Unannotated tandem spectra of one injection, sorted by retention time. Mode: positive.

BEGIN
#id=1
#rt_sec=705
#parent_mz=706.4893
ProductMz rel_int
117.0911 5
174.0693 3
233.1772 3
313.2073 3
331.2173 3
365.1374 18
366.1415 3
380.2494 5
389.2489 3
409.2691 6
409.7733 4
438.2879 10
438.7918 4
447.2930 5
467.3106 8
467.8099 4
496.3297 3
496.8319 7
505.3326 6
506.3371 3
525.3548 6
525.8566 3
554.3718 3
563.3745 6
621.4173 7
679.4603 7
680.4558 3
706.4875 100
END

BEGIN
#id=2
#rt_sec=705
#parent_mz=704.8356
ProductMz rel_int
115.0762 20
117.0909 26
175.1338 29
186.1257 24
233.1770 22
313.1979 20
331.2089 28
365.1382 100
366.1363 17
380.2458 24
380.7422 18
389.2525 50
409.2722 42
409.7751 16
438.2931 32
438.7886 20
447.2937 61
466.3082 16
467.3108 27
468.3140 20
496.3338 22
505.3306 31
525.3481 28
525.8582 20
554.3790 18
563.3864 37
621.4142 32
679.4574 31
END

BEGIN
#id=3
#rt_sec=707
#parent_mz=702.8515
ProductMz rel_int
99.0817 42
115.0770 30
117.0912 84
157.1050 32
175.1348 58
186.1240 47
331.2107 31
351.2278 39
365.1329 44
371.2416 46
380.2451 52
389.2509 45
409.2677 100
438.2902 78
438.7936 58
447.2943 71
467.3104 80
467.8092 45
496.3326 94
496.8374 45
505.3367 70
506.3342 30
525.3558 51
525.8525 33
563.3858 48
583.3928 29
621.4207 65
679.4652 66
END

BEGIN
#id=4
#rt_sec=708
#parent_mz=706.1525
ProductMz rel_int
117.0911 5
175.1330 5
233.1758 3
313.2017 3
342.2204 3
351.2263 5
365.1371 9
371.2464 3
380.2466 7
389.2514 6
409.2681 7
409.7683 3
438.2896 7
438.7957 3
447.2924 6
467.3129 8
467.8149 4
496.3345 6
496.8349 3
505.3358 6
525.3543 6
554.8797 3
563.3794 7
583.3946 3
621.4197 6
679.4641 6
680.4689 4
706.1523 100
END

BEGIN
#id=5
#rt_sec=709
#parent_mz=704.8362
ProductMz rel_int
117.0895 40
157.1036 40
175.1329 54
186.1248 54
233.1748 43
351.2261 48
365.1375 98
380.2475 74
389.2511 89
409.2661 71
409.7726 45
438.2870 88
438.7959 46
447.2920 77
467.3133 88
467.8121 58
496.3296 48
496.8351 47
505.3351 98
525.3521 56
525.8568 41
554.3744 38
563.3814 89
564.3874 30
621.4212 77
622.4272 29
679.4587 100
680.4635 34
END

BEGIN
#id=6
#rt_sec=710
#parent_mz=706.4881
ProductMz rel_int
99.0811 2
117.0919 4
157.1057 3
157.1212 3
175.1323 3
186.1245 2
313.1993 3
342.2220 2
365.1364 7
366.1385 2
380.2460 5
389.2508 5
409.2684 6
409.7692 3
438.2912 8
438.7877 3
447.2931 7
467.3088 5
467.8111 3
496.3340 5
496.8367 4
505.3350 6
525.3520 6
554.3769 3
563.3811 5
621.4175 6
679.4647 7
706.4885 100
END

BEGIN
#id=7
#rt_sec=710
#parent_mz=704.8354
ProductMz rel_int
99.0809 28
117.0912 64
157.1191 32
175.1326 50
186.1247 35
233.1744 33
313.1989 35
365.1349 83
371.2422 30
380.2469 41
389.2523 56
409.2688 62
409.7712 36
438.2895 78
438.7891 42
447.2959 94
448.2995 28
467.3083 77
496.3349 78
496.8326 31
505.3368 92
506.3412 30
525.3512 40
525.8533 30
554.3730 42
563.3790 69
621.4193 70
679.4606 100
END

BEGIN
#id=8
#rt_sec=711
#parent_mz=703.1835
ProductMz rel_int
117.0920 63
157.1236 30
175.1337 38
186.1260 44
233.1752 29
313.1993 40
351.2251 31
371.2399 30
380.2501 60
380.7503 29
389.2537 58
409.2662 86
409.7726 41
438.2888 100
438.7910 36
447.2921 72
467.3123 97
467.8136 50
496.3336 60
496.8352 47
505.3334 68
525.3505 53
525.8534 39
554.3750 45
563.3760 66
621.4246 71
679.4645 72
680.4717 43
END

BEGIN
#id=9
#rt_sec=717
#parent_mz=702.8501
ProductMz rel_int
99.0803 32
117.0911 66
157.1043 32
175.1322 46
186.1247 42
313.1976 41
331.2112 33
351.2268 35
365.1371 51
371.2440 33
380.2441 57
380.7495 38
389.2519 77
409.2686 79
409.7692 46
438.2893 100
438.7892 57
447.2943 76
467.3107 79
467.8101 53
496.3325 63
496.8344 42
505.3340 74
525.3503 48
554.3723 32
563.3819 47
621.4186 69
679.4622 64
END

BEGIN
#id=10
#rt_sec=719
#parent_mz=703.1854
ProductMz rel_int
117.0910 87
157.1222 27
175.1333 50
186.1249 46
233.1743 32
313.1982 35
331.2136 26
351.2253 39
365.1349 59
380.2463 78
380.7475 37
389.2529 80
400.7668 27
409.2674 100
409.7687 52
438.2885 98
438.7909 29
447.2951 92
467.3095 91
467.8139 32
496.3330 71
505.3332 69
525.3533 56
554.3753 29
563.3772 54
621.4186 64
679.4609 73
680.4626 30
END

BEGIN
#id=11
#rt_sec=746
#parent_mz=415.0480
ProductMz rel_int
105.0340 34
149.0597 100
150.0648 6
150.9841 11
195.0102 7
212.9854 8
220.9859 4
238.9988 15
265.0162 6
283.0265 25
284.0247 4
415.0500 4
END

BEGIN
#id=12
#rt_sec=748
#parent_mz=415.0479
ProductMz rel_int
105.0336 44
149.0601 100
150.0545 5
150.9844 5
168.9942 9
177.0016 4
194.9693 6
195.0106 11
212.9849 6
215.0276 6
230.9927 4
238.9979 19
257.0127 4
265.0181 4
266.9993 4
283.0243 25
END

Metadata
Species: Homo sapiens
Mass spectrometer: maXis
Study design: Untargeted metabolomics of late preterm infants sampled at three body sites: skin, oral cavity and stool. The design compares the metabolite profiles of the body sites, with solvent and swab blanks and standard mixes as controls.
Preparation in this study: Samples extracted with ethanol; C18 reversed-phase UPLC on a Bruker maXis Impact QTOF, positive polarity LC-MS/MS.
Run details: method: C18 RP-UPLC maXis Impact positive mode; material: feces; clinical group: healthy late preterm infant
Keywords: SEED, untargeted metabolomics, skin, fecal, oral
